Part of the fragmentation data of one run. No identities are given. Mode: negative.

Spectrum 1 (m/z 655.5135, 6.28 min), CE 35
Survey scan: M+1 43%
strong (>30%): 260.089 299.974 302.365 503.806

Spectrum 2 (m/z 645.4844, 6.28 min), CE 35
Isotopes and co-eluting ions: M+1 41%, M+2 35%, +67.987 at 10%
strong (>30%): 79.981 96.877 160.890 184.046 250.298 259.725 277.847 282.115 484.203 509.329 592.858 599.375 626.771

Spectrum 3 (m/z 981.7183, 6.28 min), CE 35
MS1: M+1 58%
strong (>30%): 255.232 257.774 457.457
medium (5-30%): 105.988 107.885 108.944 108.995 125.916 152.100

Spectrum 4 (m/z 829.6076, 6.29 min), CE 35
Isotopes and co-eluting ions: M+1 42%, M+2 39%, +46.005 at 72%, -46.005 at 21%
strong (>30%): 697.825 829.610
medium (5-30%): 104.138 123.947 149.161 281.247 363.651 553.805 731.076

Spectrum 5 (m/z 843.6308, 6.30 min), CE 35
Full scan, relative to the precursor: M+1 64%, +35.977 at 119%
strong (>30%): 114.070 148.004 190.034 194.855 255.232 338.294 416.682 495.239

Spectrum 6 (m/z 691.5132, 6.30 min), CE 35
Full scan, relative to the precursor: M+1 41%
strong (>30%): 99.008 627.518 645.529
weak (<5%): 391.234 645.383

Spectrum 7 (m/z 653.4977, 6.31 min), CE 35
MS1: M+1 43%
strong (>30%): 113.024 130.984 231.091 268.188 574.215
medium (5-30%): 89.938 118.099 174.002 223.190 331.066

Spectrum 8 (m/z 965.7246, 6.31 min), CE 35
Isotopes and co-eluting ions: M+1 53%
strong (>30%): 178.924 255.231 303.909 398.144 562.306 613.626
medium (5-30%): 112.150

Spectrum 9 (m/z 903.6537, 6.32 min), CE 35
strong (>30%): 860.607
medium (5-30%): 101.024 536.502 542.523 698.550 735.775
weak (<5%): 277.345 352.162 697.798 831.747

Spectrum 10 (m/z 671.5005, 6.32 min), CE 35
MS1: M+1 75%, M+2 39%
strong (>30%): 173.406
medium (5-30%): 83.568 147.540 247.947 252.127 285.659 655.957

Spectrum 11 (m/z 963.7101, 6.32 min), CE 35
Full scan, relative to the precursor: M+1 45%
strong (>30%): 112.132 120.866 143.000 146.852 164.935 170.125 226.221 232.911 255.231 288.181 362.086 377.309 416.227 549.752 554.708 624.421 926.378

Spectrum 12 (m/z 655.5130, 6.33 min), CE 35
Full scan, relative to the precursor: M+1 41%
strong (>30%): 101.089 147.125 171.094 230.774 260.728 428.001

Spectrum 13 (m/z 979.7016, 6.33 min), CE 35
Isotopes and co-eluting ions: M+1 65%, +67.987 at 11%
strong (>30%): 183.165 224.846 248.222 255.231 281.246 487.189 607.779 628.901

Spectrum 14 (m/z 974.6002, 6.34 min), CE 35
strong (>30%): 112.985 188.924 224.111 413.991 417.830 432.944 489.382 708.662 844.633 860.607
medium (5-30%): 103.039 106.116 118.919 119.925 123.889

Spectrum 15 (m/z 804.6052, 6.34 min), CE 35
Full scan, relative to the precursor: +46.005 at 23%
strong (>30%): 804.604
medium (5-30%): 167.107 183.102 185.118 255.232 256.236 281.248 282.251 540.360 566.373
weak (<5%): 87.124 88.099 106.123 128.168 138.100 147.081 178.076 193.076 203.769 211.944 226.774 280.234 285.131 534.121 593.317 601.593

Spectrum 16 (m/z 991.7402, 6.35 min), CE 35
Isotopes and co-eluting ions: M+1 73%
strong (>30%): 128.969 194.235 204.234 281.247 359.118 955.618
medium (5-30%): 102.065

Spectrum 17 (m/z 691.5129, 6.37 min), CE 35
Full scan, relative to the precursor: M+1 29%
strong (>30%): 99.008 627.518 645.529
medium (5-30%): 123.851 274.251 347.038 537.233 553.389 596.549 600.982
weak (<5%): 246.311

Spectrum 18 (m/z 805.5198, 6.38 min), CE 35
strong (>30%): 281.247 627.519 759.615
medium (5-30%): 125.096 169.122 187.096 253.216 261.133 297.242 525.378 541.372 569.402 687.542
weak (<5%): 102.956 248.304 283.263 317.143 445.772 686.997

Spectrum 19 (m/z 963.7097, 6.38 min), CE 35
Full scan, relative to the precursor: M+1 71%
strong (>30%): 133.863 158.076 169.019 170.874 174.105 196.873 234.852 255.232 264.942 286.957 479.145 736.196 864.886

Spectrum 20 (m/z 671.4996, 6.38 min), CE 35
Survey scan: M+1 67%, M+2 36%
strong (>30%): 84.100 119.102 123.065 169.136 184.852 233.153 302.692 414.427 493.380

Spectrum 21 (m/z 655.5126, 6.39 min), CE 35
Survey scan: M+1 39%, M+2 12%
strong (>30%): 147.313 173.406
medium (5-30%): 88.967 101.776 103.405 125.344 133.783 147.285 147.294 147.303 147.322 147.330 147.340 171.771 359.744 447.152

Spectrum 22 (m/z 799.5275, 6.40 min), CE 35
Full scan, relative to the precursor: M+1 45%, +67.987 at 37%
strong (>30%): 96.959 799.531
medium (5-30%): 96.969 121.977 127.929 138.137 155.997 157.824 247.977 299.929 446.170 611.734 687.547 741.537
weak (<5%): 93.923

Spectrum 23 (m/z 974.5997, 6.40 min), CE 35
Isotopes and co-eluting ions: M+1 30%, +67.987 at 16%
strong (>30%): 112.985 860.607
medium (5-30%): 99.986 383.799 419.735 452.195 611.898 753.900 771.422 820.359

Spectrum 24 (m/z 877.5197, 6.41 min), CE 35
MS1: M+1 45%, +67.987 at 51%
strong (>30%): 146.960 174.955
medium (5-30%): 118.965 699.558 741.607 831.653

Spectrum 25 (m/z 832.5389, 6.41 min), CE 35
strong (>30%): 129.975 665.988 688.546 786.446
medium (5-30%): 100.946 101.857 102.043 103.083 107.848 169.122 281.247 283.335 441.334 483.199

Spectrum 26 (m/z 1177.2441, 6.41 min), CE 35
strong (>30%): 128.078 139.968 162.827 176.973 253.189 803.142 1144.505

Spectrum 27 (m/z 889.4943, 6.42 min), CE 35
strong (>30%): 107.002 157.100 179.146 280.066 325.009 392.449 411.441 424.762 471.122 575.686 612.019 687.543 813.515
medium (5-30%): 121.113

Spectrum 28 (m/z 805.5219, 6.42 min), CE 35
strong (>30%): 169.122 281.247 627.518 759.615
medium (5-30%): 102.956 125.096 171.102 187.096 231.122 253.216 525.377 541.372 569.403 609.500 687.542
weak (<5%): 314.965 376.183 448.342

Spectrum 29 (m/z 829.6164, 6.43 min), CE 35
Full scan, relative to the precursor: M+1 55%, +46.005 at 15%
strong (>30%): 687.542
medium (5-30%): 93.098 97.024 111.125 114.962 125.984 128.959 135.117 168.042 199.869 211.097 265.945 281.247 330.852 747.572

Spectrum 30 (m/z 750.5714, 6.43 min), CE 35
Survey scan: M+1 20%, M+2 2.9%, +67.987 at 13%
strong (>30%): 690.551
medium (5-30%): 168.042 227.200 255.231 688.545 689.548

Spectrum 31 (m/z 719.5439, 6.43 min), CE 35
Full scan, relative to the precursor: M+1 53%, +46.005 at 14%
strong (>30%): 111.082 173.082 253.218 483.334 719.550
medium (5-30%): 112.114 216.090 229.108 236.783 247.118 281.249 370.756 486.945 577.887 638.305 673.365 673.560

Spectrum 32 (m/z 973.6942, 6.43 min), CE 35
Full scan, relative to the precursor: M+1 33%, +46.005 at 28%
strong (>30%): 107.897 110.124 120.105 123.893 130.896 132.980 146.039 158.123 173.050 193.901 208.760 261.733 282.138 583.544 593.206 672.907 843.628 894.973 922.135

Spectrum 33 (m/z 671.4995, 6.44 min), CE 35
strong (>30%): 128.050 136.974 218.105 241.154 325.882 363.002 444.473

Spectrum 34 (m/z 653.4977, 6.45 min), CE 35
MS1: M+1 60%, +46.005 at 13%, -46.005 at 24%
strong (>30%): 117.919 123.927 132.008 144.191 168.072 196.207 306.224 504.718

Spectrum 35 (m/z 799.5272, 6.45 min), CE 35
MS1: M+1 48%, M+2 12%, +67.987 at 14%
strong (>30%): 96.959 799.530
medium (5-30%): 96.969 230.207 261.017 330.940 687.540 734.876
weak (<5%): 145.034 160.077 189.822 192.847 207.939 212.247

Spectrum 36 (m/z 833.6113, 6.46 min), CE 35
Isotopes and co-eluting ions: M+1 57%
strong (>30%): 833.611
medium (5-30%): 155.107 213.112 255.231 281.247 787.446
weak (<5%): 89.903 123.857 125.096 151.112 175.868 191.776 388.706 389.797 427.394 521.347 687.545 740.722

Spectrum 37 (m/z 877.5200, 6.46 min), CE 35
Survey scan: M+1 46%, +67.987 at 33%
strong (>30%): 146.960 174.955
medium (5-30%): 118.966 699.559 741.607 831.655

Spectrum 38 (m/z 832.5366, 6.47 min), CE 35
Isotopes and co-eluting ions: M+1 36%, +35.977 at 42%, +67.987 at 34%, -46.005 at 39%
strong (>30%): 129.975 522.708 618.484 647.517 656.372 688.544 786.445
medium (5-30%): 90.078 102.008 120.977 134.163

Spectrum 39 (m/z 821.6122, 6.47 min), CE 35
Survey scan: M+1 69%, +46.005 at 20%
strong (>30%): 821.612
medium (5-30%): 113.024 133.986 153.177 255.231 281.248 458.180 707.544
weak (<5%): 94.016 98.932 99.012 106.058 108.046 108.136 139.954 149.989

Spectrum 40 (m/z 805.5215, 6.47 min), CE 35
strong (>30%): 627.518 759.615
medium (5-30%): 102.956 169.122 281.247 548.141 569.403 687.542
weak (<5%): 125.097 171.102 211.974 219.004 248.828 255.231 260.870 353.829 404.013

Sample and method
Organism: Homo sapiens
Mass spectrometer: Obitrap ID-X Tribrid
Sample: method: HILIC, negative ESI, metabolomics; time: 2-10 days (fresh, pre-placement); decomposition stage: Fresh; material: tibial bone; clinical group: deceased body donor
Title: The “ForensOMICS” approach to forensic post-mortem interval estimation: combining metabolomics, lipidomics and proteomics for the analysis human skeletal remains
